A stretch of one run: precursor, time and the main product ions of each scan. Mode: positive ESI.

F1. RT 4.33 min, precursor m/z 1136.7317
238.0703; 6 | 255.2064; 5 | 271.2046; 3 | 502.2415; 3 | 502.2941; 12 | 503.3026; 5 |
520.3086; 14 | 521.3100; 5 | 538.3229; 19 | 539.3060; 4 | 540.3187; 4 | 551.4436; 21 |
552.4460; 6 | 556.3334; 46 | 557.3292; 19 | 558.3323; 7 | 574.3415; 100 | 575.3460; 33 |
576.3385; 12 | 596.3342; 3 | 1022.6722; 3 | 1023.6623; 3

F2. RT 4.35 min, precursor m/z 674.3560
126.0176; 11 | 209.1316; 13 | 211.1447; 14 | 248.0966; 28 | 250.1087; 17 | 251.1793; 26 |
253.1942; 48 | 254.1947; 14 | 255.2066; 10 | 267.2117; 13 | 271.2039; 45 | 272.2084; 11 |
295.2034; 10 | 377.2837; 45 | 378.2882; 16 | 395.2872; 12 | 420.2241; 16 | 502.2983; 100 |
503.2986; 20 | 504.2976; 12 | 520.3054; 45 | 521.3205; 14

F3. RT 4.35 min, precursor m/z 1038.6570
238.0717; 47 | 253.1947; 24 | 255.2068; 36 | 256.2136; 10 | 266.1007; 19 | 271.2043; 36 |
273.2167; 9 | 377.2822; 13 | 395.2929; 25 | 413.3004; 17 | 502.2965; 100 | 503.3029; 31 |
504.3029; 9 | 520.3082; 87 | 521.3095; 34 | 538.3187; 69 | 539.3205; 18 | 556.3279; 86 |
557.3337; 31 | 558.3367; 11 | 574.3400; 84 | 575.3417; 26

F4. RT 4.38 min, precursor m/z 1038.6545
238.0718; 28 | 253.1926; 18 | 255.2094; 33 | 266.1032; 13 | 271.2062; 18 | 377.2803; 13 |
395.2942; 20 | 396.3012; 9 | 413.3008; 14 | 502.2958; 88 | 503.3015; 29 | 520.3094; 100 |
521.3104; 36 | 522.3085; 10 | 538.3191; 63 | 539.3234; 17 | 540.3212; 8 | 556.3268; 68 |
557.3317; 24 | 574.3378; 60 | 575.3430; 21 | 576.3475; 9

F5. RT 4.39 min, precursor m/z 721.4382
140.0766; 18 | 166.0795; 13 | 184.0694; 13 | 202.0783; 17 | 211.1177; 19 | 253.1952; 16 |
255.1021; 12 | 255.2053; 10 | 271.2067; 23 | 273.1178; 100 | 274.1198; 13 | 297.2169; 27 |
315.2325; 29 | 333.2357; 18 | 373.2334; 30 | 377.2825; 13 | 448.3212; 55 | 449.3188; 19 |
466.3321; 34 | 467.3300; 13 | 484.3352; 17 | 616.4358; 11

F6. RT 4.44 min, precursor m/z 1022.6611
236.0574; 7 | 238.0722; 8 | 253.1923; 8 | 255.2089; 11 | 266.1046; 6 | 271.2053; 9 |
377.2830; 6 | 395.2952; 7 | 413.3059; 5 | 502.2949; 32 | 503.3033; 9 | 504.3005; 6 |
518.2928; 7 | 520.3062; 100 | 521.3115; 32 | 522.3141; 12 | 536.3079; 7 | 538.3193; 26 |
539.3179; 10 | 556.3315; 24 | 557.3331; 8 | 574.3393; 14

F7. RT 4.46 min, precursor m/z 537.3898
145.0976; 14 | 152.1039; 14 | 159.1112; 11 | 166.0827; 35 | 183.1117; 15 | 194.1161; 27 |
196.1294; 15 | 199.1446; 11 | 211.1419; 24 | 249.1611; 10 | 251.1747; 34 | 253.1911; 36 |
255.2111; 14 | 271.2007; 20 | 377.2829; 35 | 378.2855; 11 | 395.2917; 23 | 448.3182; 100 |
449.3210; 30 | 465.3449; 20 | 466.3336; 28 | 483.3570; 11

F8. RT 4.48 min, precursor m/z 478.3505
113.0558; 37 | 154.1186; 37 | 156.1332; 81 | 157.1000; 38 | 171.1127; 40 | 195.1130; 36 |
197.1218; 34 | 199.1435; 35 | 209.1306; 59 | 211.1450; 44 | 223.1455; 46 | 249.1646; 51 |
251.1747; 100 | 253.1875; 43 | 267.1630; 36 | 269.1903; 71 | 281.2242; 72 | 287.2000; 49 |
393.2714; 41 | 406.3081; 40 | 424.3229; 45 | 442.3268; 51

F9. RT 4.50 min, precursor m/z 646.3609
126.0172; 44 | 145.0977; 27 | 159.1157; 15 | 209.1321; 21 | 211.1466; 20 | 220.0619; 20 |
238.0711; 46 | 248.0936; 28 | 250.1074; 23 | 251.1751; 23 | 253.1938; 100 | 254.1975; 19 |
255.2084; 62 | 256.2107; 15 | 349.2846; 15 | 377.2816; 54 | 378.2896; 19 | 395.2947; 54 |
396.2903; 19 | 502.2982; 89 | 503.3050; 29 | 520.3093; 23

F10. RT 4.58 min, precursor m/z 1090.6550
238.0738; 5 | 248.0941; 3 | 250.1076; 4 | 255.2101; 3 | 316.1535; 5 | 379.2958; 6 |
380.3011; 3 | 397.3116; 6 | 504.3133; 100 | 505.3159; 32 | 506.3153; 9 | 520.3091; 2 |
522.3226; 44 | 523.3267; 14 | 524.3256; 5 | 535.4481; 8 | 536.4468; 3 | 540.3344; 57 |
541.3365; 16 | 542.3380; 7 | 558.3424; 15 | 559.3470; 5

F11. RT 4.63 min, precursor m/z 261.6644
95.0790; 9 | 105.0657; 10 | 107.0788; 11 | 108.0054; 12 | 109.0974; 18 | 126.0172; 100 |
131.0824; 14 | 133.0977; 18 | 135.1126; 18 | 145.0974; 25 | 147.1142; 25 | 148.1195; 9 |
149.1311; 9 | 159.1120; 35 | 161.1312; 30 | 171.1129; 11 | 173.1292; 25 | 185.1279; 11 |
187.1471; 10 | 199.1450; 17 | 255.2079; 40 | 256.2134; 11

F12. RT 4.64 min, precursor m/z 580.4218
114.0859; 15 | 131.1138; 15 | 132.0981; 13 | 145.0975; 8 | 148.0000; 100 | 225.1589; 12 |
226.1399; 10 | 244.1497; 10 | 251.1781; 16 | 253.1909; 28 | 254.1800; 8 | 255.2088; 17 |
271.2025; 13 | 377.2800; 21 | 395.2960; 9 | 437.2929; 11 | 455.3082; 12 | 473.3205; 18 |
507.3932; 13 | 508.3789; 22 | 526.2967; 19 | 578.4401; 17

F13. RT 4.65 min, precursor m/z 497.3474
126.0172; 38 | 147.1142; 29 | 159.1129; 39 | 161.1316; 28 | 199.1438; 37 | 201.1616; 43 |
208.0616; 33 | 211.1477; 42 | 215.1771; 35 | 229.1556; 30 | 251.1777; 40 | 253.1932; 76 |
269.1918; 30 | 271.2045; 33 | 281.2238; 31 | 321.2539; 35 | 339.2634; 50 | 393.2758; 41 |
395.2960; 42 | 407.2929; 78 | 425.3034; 65 | 464.2823; 100

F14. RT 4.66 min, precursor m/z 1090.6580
202.1055; 22 | 248.0942; 33 | 271.2025; 20 | 466.3260; 24 | 484.3411; 34 | 502.2994; 71 |
502.3527; 25 | 503.3002; 25 | 504.3139; 78 | 505.3135; 23 | 520.3098; 100 | 520.3595; 29 |
521.3144; 35 | 522.3211; 44 | 534.3793; 25 | 538.3232; 61 | 538.3710; 49 | 540.3341; 43 |
552.3883; 65 | 553.3916; 22 | 556.3304; 31 | 558.3391; 20

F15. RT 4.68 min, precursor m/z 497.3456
126.0166; 42 | 145.0965; 32 | 157.0989; 32 | 159.1119; 34 | 161.1305; 34 | 199.1457; 35 |
201.1598; 33 | 208.0604; 35 | 211.1461; 46 | 213.1627; 53 | 215.1780; 52 | 251.1758; 43 |
253.1928; 58 | 269.1879; 38 | 281.2249; 38 | 321.2564; 34 | 339.2658; 72 | 381.3129; 91 |
399.3210; 94 | 407.2937; 58 | 425.3000; 45 | 464.2794; 100

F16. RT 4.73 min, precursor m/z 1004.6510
126.0152; 1 | 238.0731; 2 | 250.1020; 1 | 253.1876; 2 | 255.2037; 2 | 379.2994; 7 |
380.3019; 2 | 394.2028; 2 | 429.3041; 2 | 504.3130; 100 | 505.3175; 32 | 506.3163; 8 |
507.3197; 2 | 520.3048; 2 | 522.2140; 2 | 522.3226; 44 | 523.3256; 13 | 524.3246; 3 |
540.3325; 10 | 541.3389; 3 | 558.3442; 2 | 559.3450; 1

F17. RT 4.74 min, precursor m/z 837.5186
379.2982; 5 | 380.3031; 2 | 504.3122; 100 | 505.3151; 33 | 506.3141; 10 | 507.3174; 2 |
522.3229; 65 | 523.3266; 21 | 524.3265; 8 | 525.3285; 2 | 540.3333; 21 | 541.3368; 7 |
542.3378; 2 | 558.3449; 8 | 559.3481; 3 | 560.3505; 1

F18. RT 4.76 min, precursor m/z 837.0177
379.2973; 6 | 380.2993; 2 | 504.3126; 100 | 505.3163; 31 | 506.3157; 9 | 507.3116; 2 |
522.3235; 82 | 523.3262; 27 | 524.3235; 8 | 525.3295; 2 | 540.3340; 23 | 541.3370; 7 |
542.3382; 2 | 558.3436; 8 | 559.3464; 3 | 560.3463; 1

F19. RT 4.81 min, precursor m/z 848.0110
238.0742; 3 | 379.2986; 7 | 504.3132; 94 | 505.3188; 31 | 506.3160; 11 | 522.3228; 100 |
523.3268; 32 | 524.3291; 7 | 525.3279; 3 | 526.2919; 5 | 540.3359; 27 | 541.3419; 7 |
542.3376; 3 | 544.3010; 8 | 558.3439; 10 | 559.3459; 4 | 562.3160; 23 | 563.3183; 7 |
575.3655; 4 | 580.3277; 91 | 581.3326; 35 | 582.3282; 10

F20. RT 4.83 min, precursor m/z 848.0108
126.0183; 3 | 379.2971; 7 | 504.3136; 89 | 505.3185; 34 | 506.3127; 11 | 522.3240; 100 |
523.3283; 36 | 524.3268; 11 | 526.3021; 4 | 540.3374; 24 | 541.3351; 6 | 542.3347; 3 |
544.3010; 8 | 556.3334; 3 | 558.3420; 10 | 562.3170; 28 | 563.3171; 6 | 575.3704; 4 |
580.3265; 88 | 581.3315; 27 | 582.3297; 7 | 583.3317; 3

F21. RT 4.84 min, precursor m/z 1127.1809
504.3122; 50 | 505.3168; 18 | 506.3169; 5 | 522.3240; 100 | 523.3279; 34 | 524.3217; 11 |
540.3346; 47 | 541.3349; 15 | 542.3404; 5 | 556.3316; 5 | 558.3470; 39 | 559.3491; 13 |
562.3175; 7 | 574.3397; 6 | 575.3724; 14 | 578.4088; 10 | 580.3267; 68 | 581.3272; 22 |
582.3312; 8 | 1115.6932; 20 | 1116.6951; 11 | 1117.6954; 6

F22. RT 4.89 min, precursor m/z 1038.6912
145.0820; 2 | 379.2971; 8 | 380.3004; 2 | 409.3099; 5 | 427.3199; 7 | 428.3202; 2 |
445.3300; 8 | 446.3325; 3 | 463.3409; 2 | 481.3495; 3 | 504.3121; 100 | 505.3171; 33 |
506.3154; 9 | 507.3184; 2 | 522.3232; 97 | 523.3266; 30 | 524.3254; 9 | 540.3336; 15 |
541.3382; 5 | 558.3433; 8 | 559.3482; 2 | 580.3269; 2

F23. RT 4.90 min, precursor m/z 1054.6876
238.0710; 4 | 255.2106; 3 | 445.3291; 3 | 502.3021; 5 | 504.3133; 70 | 505.3149; 22 |
506.3154; 5 | 520.3060; 5 | 522.3231; 100 | 523.3280; 30 | 524.3278; 9 | 538.3215; 5 |
540.3328; 27 | 541.3414; 9 | 556.3292; 5 | 558.3462; 16 | 559.3524; 4 | 562.3165; 5 |
574.3575; 9 | 575.3704; 15 | 576.3785; 5 | 580.3287; 9

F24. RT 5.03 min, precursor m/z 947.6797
145.0817; 40 | 253.1920; 23 | 255.2079; 30 | 271.2044; 30 | 273.2182; 19 | 283.2397; 24 |
301.2493; 22 | 395.2925; 74 | 396.2964; 18 | 409.3067; 83 | 410.3120; 25 | 411.2877; 23 |
413.3027; 68 | 414.3095; 18 | 427.3186; 100 | 428.3208; 31 | 429.2968; 20 | 431.3129; 30 |
445.3281; 86 | 446.3310; 27 | 463.3412; 21 | 482.3464; 30

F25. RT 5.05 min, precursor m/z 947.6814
145.0818; 39 | 253.1901; 25 | 255.2105; 34 | 271.2027; 46 | 283.2367; 25 | 301.2490; 23 |
395.2915; 81 | 396.2932; 19 | 409.3070; 83 | 410.3130; 25 | 411.2896; 23 | 413.3038; 74 |
414.3060; 26 | 427.3192; 100 | 428.3207; 28 | 429.3049; 20 | 431.3135; 31 | 443.3132; 18 |
445.3286; 76 | 446.3301; 22 | 459.3102; 18 | 463.3389; 18

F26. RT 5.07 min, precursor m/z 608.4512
143.0798; 3 | 145.1006; 4 | 146.1135; 60 | 147.1169; 8 | 155.1044; 4 | 161.1291; 3 |
187.1449; 3 | 201.1606; 3 | 211.1460; 4 | 225.1629; 4 | 251.1789; 3 | 253.1945; 9 |
254.1994; 3 | 255.2068; 15 | 256.2130; 4 | 363.3046; 7 | 381.3142; 6 | 395.2891; 4 |
409.3109; 11 | 410.3140; 5 | 606.3816; 4 | 608.4529; 100

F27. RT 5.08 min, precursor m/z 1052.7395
250.1418; 61 | 251.1438; 10 | 260.1629; 10 | 271.2017; 13 | 502.2971; 17 | 504.3156; 19 |
514.3664; 66 | 515.3665; 21 | 520.3018; 19 | 522.3250; 23 | 532.3768; 48 | 533.3809; 21 |
550.3871; 40 | 551.3911; 15 | 568.4001; 63 | 569.4033; 27 | 586.4103; 100 | 587.4129; 41 |
588.3918; 27 | 589.3983; 9 | 602.4009; 9 | 608.3934; 9

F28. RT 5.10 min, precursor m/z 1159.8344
132.0972; 4 | 226.1414; 4 | 244.1521; 37 | 245.1552; 5 | 253.1935; 3 | 254.1727; 4 |
255.2092; 3 | 271.2032; 7 | 272.1842; 8 | 377.2807; 6 | 508.3779; 36 | 509.3821; 14 |
526.3878; 44 | 527.3909; 16 | 544.3984; 38 | 545.4033; 14 | 562.4094; 46 | 563.4120; 16 |
564.4163; 3 | 580.4192; 100 | 581.4221; 35 | 582.4271; 7

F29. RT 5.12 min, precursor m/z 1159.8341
132.0958; 5 | 226.1417; 6 | 244.1525; 49 | 245.1537; 7 | 253.1937; 4 | 254.1712; 8 |
271.2025; 11 | 272.1846; 10 | 377.2821; 8 | 508.3777; 52 | 509.3813; 20 | 526.3874; 59 |
527.3910; 21 | 544.3981; 46 | 545.4019; 17 | 562.4079; 55 | 563.4124; 20 | 564.4122; 5 |
580.4191; 100 | 581.4219; 36 | 582.4268; 8 | 602.4001; 6

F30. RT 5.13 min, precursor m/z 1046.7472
132.0962; 10 | 226.1396; 8 | 244.1516; 68 | 245.1560; 8 | 253.1915; 7 | 254.1762; 9 |
255.2065; 7 | 271.2043; 15 | 272.1837; 10 | 377.2817; 14 | 395.2904; 9 | 508.3741; 65 |
509.3809; 24 | 526.3871; 76 | 527.3903; 23 | 544.3977; 48 | 545.3994; 16 | 562.4078; 51 |
563.4141; 16 | 580.4197; 100 | 581.4243; 36 | 602.4065; 12

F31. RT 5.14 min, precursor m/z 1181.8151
244.1490; 8 | 245.1490; 4 | 471.3042; 10 | 508.3850; 9 | 509.3755; 5 | 526.3940; 9 |
527.3921; 7 | 544.3916; 5 | 545.3839; 5 | 562.4106; 7 | 563.4218; 5 | 580.3574; 7 |
580.4212; 29 | 581.3625; 7 | 581.4240; 17 | 582.4204; 6 | 584.3998; 5 | 586.4238; 5 |
602.4028; 100 | 603.3120; 7 | 603.4075; 40 | 604.4069; 7

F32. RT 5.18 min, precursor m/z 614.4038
120.0759; 36 | 166.0830; 100 | 211.1462; 15 | 214.1208; 15 | 242.1521; 18 | 251.1771; 51 |
253.1922; 63 | 254.1975; 15 | 255.2078; 18 | 260.1257; 32 | 269.1871; 14 | 271.2030; 42 |
278.1356; 27 | 279.2072; 15 | 288.1561; 26 | 290.1713; 16 | 377.2817; 81 | 378.2850; 22 |
395.2923; 26 | 542.3602; 62 | 543.3680; 26 | 560.3715; 33

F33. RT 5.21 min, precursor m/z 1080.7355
166.0823; 39 | 253.1953; 15 | 260.1286; 15 | 271.1993; 24 | 278.1361; 87 | 279.1387; 18 |
288.1586; 18 | 306.1669; 17 | 377.2810; 21 | 542.3628; 91 | 543.3599; 29 | 560.3715; 89 |
561.3759; 41 | 578.3838; 59 | 579.3803; 18 | 596.3962; 61 | 597.3925; 32 | 602.3970; 40 |
603.3530; 33 | 614.4073; 100 | 615.4095; 45 | 636.3857; 28

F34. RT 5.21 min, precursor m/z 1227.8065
166.0856; 33 | 273.2136; 14 | 278.1408; 55 | 288.1607; 20 | 377.2881; 15 | 395.2917; 12 |
542.3687; 53 | 543.3451; 23 | 544.3652; 12 | 560.3752; 53 | 561.3771; 37 | 578.3822; 52 |
579.3419; 17 | 579.3854; 16 | 596.3981; 53 | 597.3915; 28 | 598.4117; 15 | 614.2879; 13 |
614.4061; 100 | 615.4091; 44 | 616.4077; 17 | 636.3984; 16

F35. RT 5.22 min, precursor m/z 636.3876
145.0959; 5 | 147.1137; 6 | 174.1251; 8 | 187.0989; 4 | 218.1144; 4 | 227.1799; 4 |
253.1906; 10 | 255.2028; 6 | 266.1642; 4 | 395.2914; 6 | 471.1945; 7 | 471.3075; 100 |
472.1857; 5 | 472.3087; 31 | 473.3130; 5 | 489.2785; 6 | 489.3183; 5 | 574.3655; 5 |
618.3807; 20 | 619.3838; 16 | 634.3719; 6 | 636.3872; 34

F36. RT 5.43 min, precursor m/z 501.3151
126.0215; 3 | 135.1122; 3 | 159.1127; 3 | 173.1293; 3 | 185.1328; 3 | 197.1273; 3 |
203.1817; 3 | 209.1307; 2 | 213.1617; 6 | 215.1802; 5 | 253.1891; 6 | 254.2004; 4 |
255.2072; 3 | 281.2216; 3 | 365.3175; 3 | 397.3111; 4 | 408.2925; 3 | 427.3163; 3 |
463.2907; 3 | 465.3079; 3 | 499.3026; 10 | 501.3168; 100

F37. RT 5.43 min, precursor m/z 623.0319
267.9392; 4 | 289.9387; 6 | 309.9492; 4 | 311.9483; 4 | 331.9528; 11 | 351.9597; 14 |
373.9654; 5 | 393.9660; 23 | 395.9670; 5 | 413.9742; 15 | 415.9726; 13 | 455.9422; 5 |
455.9906; 23 | 457.9826; 5 | 475.9918; 23 | 477.9871; 44 | 478.9890; 6 | 540.0034; 100 |
541.0005; 13 | 558.0159; 36 | 559.0244; 4 | 623.0320; 95

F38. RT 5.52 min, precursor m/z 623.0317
269.9344; 7 | 287.9394; 6 | 289.9399; 9 | 290.9311; 6 | 331.9462; 10 | 333.9522; 6 |
351.9610; 10 | 353.9502; 6 | 373.9650; 6 | 393.9680; 27 | 413.9732; 15 | 415.9718; 17 |
455.9884; 17 | 457.9835; 8 | 475.9969; 17 | 477.9852; 35 | 478.9807; 10 | 540.0042; 100 |
540.9988; 13 | 558.0118; 41 | 598.3111; 8 | 623.0318; 81

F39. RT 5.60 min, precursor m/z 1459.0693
145.0815; 3 | 283.2398; 3 | 301.2504; 3 | 409.3069; 7 | 427.3185; 13 | 428.3225; 4 |
445.3289; 16 | 446.3321; 5 | 463.3390; 27 | 464.3432; 8 | 481.3496; 62 | 482.3532; 19 |
483.3578; 3 | 503.3318; 100 | 504.3356; 14 | 740.5014; 3 | 943.6855; 3 | 961.6956; 45 |
962.6987; 30 | 963.7026; 9 | 983.6784; 45 | 984.6817; 15

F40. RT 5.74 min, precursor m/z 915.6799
253.1932; 17 | 255.2069; 9 | 271.2032; 67 | 272.2079; 13 | 283.2377; 10 | 289.2132; 8 |
395.2924; 100 | 396.2956; 30 | 397.3036; 10 | 409.3079; 22 | 413.3021; 99 | 414.3069; 27 |
415.3153; 12 | 427.3182; 21 | 431.3140; 26 | 445.3258; 8 | 449.3278; 8 | 466.3522; 23 |
467.3512; 8 | 468.3467; 10 | 471.3065; 99 | 472.3104; 13

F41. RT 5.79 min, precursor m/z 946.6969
184.0710; 31 | 253.1921; 18 | 255.2076; 23 | 271.2040; 63 | 272.2067; 17 | 283.2400; 26 |
395.2917; 100 | 396.2938; 26 | 409.3089; 73 | 410.3078; 22 | 413.3032; 75 | 414.3070; 28 |
427.3184; 69 | 428.3181; 24 | 431.3139; 25 | 445.3303; 42 | 463.3358; 31 | 466.3535; 32 |
471.3068; 91 | 481.3452; 19 | 499.3052; 29 | 503.3383; 21

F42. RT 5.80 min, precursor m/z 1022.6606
238.0724; 22 | 253.1933; 33 | 255.2077; 30 | 271.2039; 43 | 272.2058; 9 | 283.2379; 10 |
377.2810; 16 | 395.2927; 58 | 396.2956; 21 | 413.3029; 28 | 502.2972; 100 | 503.3002; 35 |
504.2989; 10 | 520.3077; 58 | 521.3101; 16 | 538.3195; 32 | 539.3190; 11 | 556.3303; 55 |
557.3316; 19 | 574.3408; 55 | 575.3412; 18 | 825.5990; 10

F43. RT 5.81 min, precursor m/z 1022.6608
238.0723; 23 | 253.1942; 33 | 255.2078; 31 | 271.2031; 35 | 283.2415; 12 | 377.2827; 17 |
395.2922; 67 | 396.2967; 18 | 413.3043; 34 | 414.3067; 9 | 502.2968; 100 | 503.3018; 34 |
504.3025; 10 | 520.3074; 47 | 521.3099; 17 | 538.3209; 29 | 539.3208; 9 | 556.3293; 50 |
557.3293; 15 | 574.3389; 51 | 575.3441; 16 | 825.6064; 10

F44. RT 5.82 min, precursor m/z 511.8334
126.0174; 27 | 145.0968; 13 | 159.1137; 18 | 211.1411; 14 | 238.0718; 16 | 248.0906; 13 |
250.1100; 17 | 253.1931; 63 | 254.2007; 18 | 255.2093; 100 | 256.2138; 14 | 271.2060; 35 |
283.2403; 33 | 377.2831; 45 | 378.2860; 15 | 395.2935; 84 | 396.2980; 26 | 397.3010; 18 |
413.3021; 28 | 471.3076; 50 | 502.2978; 40 | 503.3024; 16

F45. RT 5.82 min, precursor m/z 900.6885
253.1876; 14 | 255.2036; 10 | 271.2035; 77 | 272.2069; 14 | 377.2820; 11 | 381.3107; 41 |
395.2910; 93 | 396.2993; 36 | 397.3021; 14 | 399.3218; 58 | 400.3275; 16 | 409.3072; 19 |
413.3048; 100 | 414.3069; 29 | 415.3154; 10 | 427.3183; 23 | 431.3173; 40 | 432.3141; 11 |
435.3499; 11 | 449.3206; 10 | 466.3523; 32 | 471.3044; 40

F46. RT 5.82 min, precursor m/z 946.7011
145.0802; 15 | 184.0719; 17 | 253.1905; 21 | 255.2077; 28 | 271.2032; 68 | 273.2191; 16 |
283.2406; 28 | 377.2837; 14 | 395.2929; 92 | 396.3004; 25 | 409.3081; 76 | 410.3157; 21 |
413.3045; 100 | 414.3062; 21 | 427.3178; 98 | 428.3209; 25 | 431.3133; 26 | 445.3308; 46 |
463.3372; 27 | 466.3467; 23 | 471.3081; 68 | 481.3516; 21

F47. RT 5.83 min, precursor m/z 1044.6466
253.1893; 6 | 255.2047; 5 | 271.2007; 5 | 395.2929; 12 | 396.3028; 5 | 409.3109; 4 |
413.3018; 8 | 414.3000; 4 | 471.3108; 6 | 502.2968; 4 | 503.3398; 4 | 556.3303; 3 |
574.3326; 3 | 575.3551; 4 | 576.3433; 3 | 578.3088; 4 | 596.3324; 8 | 597.3235; 4 |
919.6293; 100 | 920.6311; 58 | 921.6339; 18 | 922.6542; 4

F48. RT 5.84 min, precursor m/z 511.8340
113.0561; 14 | 126.0169; 29 | 145.0988; 19 | 184.0690; 15 | 201.1634; 15 | 211.1452; 28 |
238.0726; 15 | 248.0950; 14 | 250.1124; 16 | 251.1740; 13 | 253.1925; 75 | 255.2081; 66 |
256.2101; 13 | 271.2016; 30 | 283.2386; 27 | 377.2802; 30 | 395.2925; 100 | 396.2935; 29 |
413.3029; 27 | 471.3068; 41 | 502.2975; 44 | 503.2946; 18

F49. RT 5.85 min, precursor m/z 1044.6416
253.1857; 11 | 255.2085; 22 | 271.2013; 16 | 283.2431; 10 | 284.2442; 8 | 395.2962; 20 |
396.2929; 14 | 409.3087; 24 | 413.3044; 12 | 427.3347; 10 | 445.3206; 8 | 463.3412; 8 |
502.3013; 8 | 503.3068; 12 | 575.3572; 19 | 578.3102; 8 | 580.3345; 9 | 596.3317; 11 |
919.4819; 10 | 919.6269; 100 | 920.6318; 52 | 921.6453; 18

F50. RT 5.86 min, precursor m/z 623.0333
204.9741; 5 | 289.9452; 7 | 329.9549; 8 | 331.9466; 13 | 333.9499; 6 | 351.9616; 8 |
373.9663; 7 | 393.9695; 24 | 395.9619; 5 | 413.9765; 20 | 415.9703; 12 | 455.9832; 18 |
457.9837; 5 | 475.9883; 20 | 477.9880; 42 | 478.9932; 5 | 540.0055; 93 | 541.0057; 11 |
557.9568; 6 | 558.0168; 27 | 559.0233; 7 | 623.0326; 100

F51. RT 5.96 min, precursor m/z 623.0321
184.0744; 5 | 245.9354; 5 | 269.9320; 5 | 287.9579; 5 | 289.9368; 8 | 290.9289; 5 |
291.9299; 6 | 311.9458; 6 | 331.9539; 13 | 351.9614; 9 | 353.9532; 5 | 391.9713; 7 |
393.9674; 23 | 413.9759; 10 | 415.9748; 11 | 455.9841; 22 | 475.9933; 23 | 477.9897; 39 |
540.0060; 100 | 541.0056; 15 | 558.0201; 38 | 623.0322; 95

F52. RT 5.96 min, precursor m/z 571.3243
121.0846; 1 | 126.0169; 2 | 159.1166; 2 | 184.0697; 3 | 248.0964; 1 | 250.1100; 1 |
253.1974; 5 | 254.1944; 3 | 255.2100; 4 | 377.2826; 3 | 395.2881; 1 | 453.1761; 3 |
453.2971; 100 | 454.1968; 1 | 454.2998; 25 | 455.3018; 4 | 471.3046; 4 | 485.3112; 6 |
502.3018; 1 | 503.3302; 2 | 504.3284; 2 | 571.3226; 19

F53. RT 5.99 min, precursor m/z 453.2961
133.1021; 15 | 145.0948; 24 | 176.1179; 15 | 184.0696; 14 | 198.1389; 13 | 211.1411; 20 |
213.1655; 16 | 227.1688; 22 | 253.1808; 14 | 253.2007; 12 | 254.1831; 15 | 255.2001; 11 |
255.2194; 14 | 272.2004; 14 | 367.2551; 14 | 382.3204; 13 | 395.2818; 14 | 396.2870; 15 |
398.3014; 12 | 450.3051; 13 | 451.2759; 20 | 453.2954; 100

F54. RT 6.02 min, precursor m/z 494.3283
104.1018; 37 | 119.0816; 7 | 124.9894; 8 | 145.1004; 6 | 154.0347; 6 | 157.0974; 6 |
184.0349; 5 | 184.0700; 100 | 185.0755; 7 | 209.1268; 5 | 229.1977; 5 | 252.1784; 6 |
253.1993; 9 | 271.1910; 5 | 278.1950; 5 | 278.2814; 5 | 281.2235; 6 | 407.2955; 11 |
453.2941; 14 | 471.3022; 38 | 472.3111; 10 | 473.3178; 4

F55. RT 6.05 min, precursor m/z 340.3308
137.0458; 4 | 141.0664; 3 | 214.0847; 3 | 224.1415; 4 | 226.2050; 5 | 226.2497; 3 |
240.2739; 4 | 252.2722; 4 | 260.1612; 4 | 270.2209; 3 | 276.1242; 3 | 277.1201; 3 |
279.2791; 17 | 293.0743; 4 | 296.3344; 12 | 306.2937; 4 | 308.2482; 9 | 308.3046; 100 |
309.2724; 6 | 309.3096; 19 | 323.3359; 3 | 340.3287; 27

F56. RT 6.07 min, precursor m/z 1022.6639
238.0716; 12 | 253.1948; 31 | 254.1961; 10 | 255.2087; 28 | 271.2032; 38 | 377.2812; 11 |
395.2905; 28 | 396.3019; 11 | 413.3031; 25 | 414.3091; 9 | 502.2993; 54 | 503.3332; 49 |
504.3142; 18 | 518.2932; 10 | 520.2399; 8 | 520.3080; 50 | 521.3169; 14 | 538.3196; 18 |
542.4147; 100 | 543.4240; 34 | 556.3313; 14 | 574.3340; 10

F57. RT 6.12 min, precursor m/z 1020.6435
238.0727; 20 | 253.1921; 53 | 255.2085; 61 | 271.2039; 62 | 393.2787; 31 | 395.2918; 67 |
411.2863; 27 | 413.3035; 31 | 502.2970; 100 | 503.3049; 35 | 518.2944; 48 | 520.3085; 91 |
521.3133; 26 | 536.3043; 35 | 538.3170; 36 | 542.4149; 21 | 554.3158; 45 | 556.3302; 43 |
572.3228; 33 | 574.3417; 43 | 823.5829; 23 | 841.6017; 22

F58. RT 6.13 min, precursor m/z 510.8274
104.1020; 35 | 124.9974; 9 | 145.0971; 8 | 184.0705; 100 | 245.0474; 9 | 248.0921; 7 |
251.1782; 12 | 253.1906; 26 | 255.2099; 32 | 269.1885; 13 | 271.2056; 10 | 283.2380; 8 |
287.2011; 9 | 377.2815; 13 | 393.2803; 21 | 394.2767; 8 | 395.2930; 29 | 411.2914; 12 |
413.3047; 10 | 471.3117; 11 | 502.2933; 16 | 508.3751; 27

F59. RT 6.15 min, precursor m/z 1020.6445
253.1922; 46 | 255.2106; 51 | 271.2039; 39 | 377.2774; 24 | 395.2925; 80 | 396.2946; 27 |
411.2909; 27 | 411.3199; 21 | 413.3039; 34 | 429.2984; 23 | 487.3397; 57 | 502.2977; 100 |
503.3055; 36 | 504.3098; 33 | 520.3067; 65 | 521.3096; 21 | 536.3038; 32 | 538.3112; 21 |
554.3145; 22 | 555.3321; 36 | 556.3317; 45 | 574.3414; 31

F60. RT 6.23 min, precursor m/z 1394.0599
255.2064; 3 | 379.2958; 6 | 380.3018; 2 | 409.3104; 2 | 411.3235; 77 | 412.3282; 22 |
413.3145; 4 | 427.3216; 2 | 429.3348; 100 | 430.3391; 34 | 431.3327; 5 | 445.3315; 2 |
447.3454; 25 | 448.3477; 6 | 449.3413; 2 | 465.3537; 15 | 466.3533; 10 | 467.3531; 2 |
471.3032; 2 | 911.6653; 2 | 929.6880; 3 | 930.7064; 2

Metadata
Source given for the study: animalia
Instrument: maXis
Preparation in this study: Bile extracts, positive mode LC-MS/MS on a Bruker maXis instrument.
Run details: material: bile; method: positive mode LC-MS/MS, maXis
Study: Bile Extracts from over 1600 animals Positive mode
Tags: Bile Acids, Animals, Bile Salts
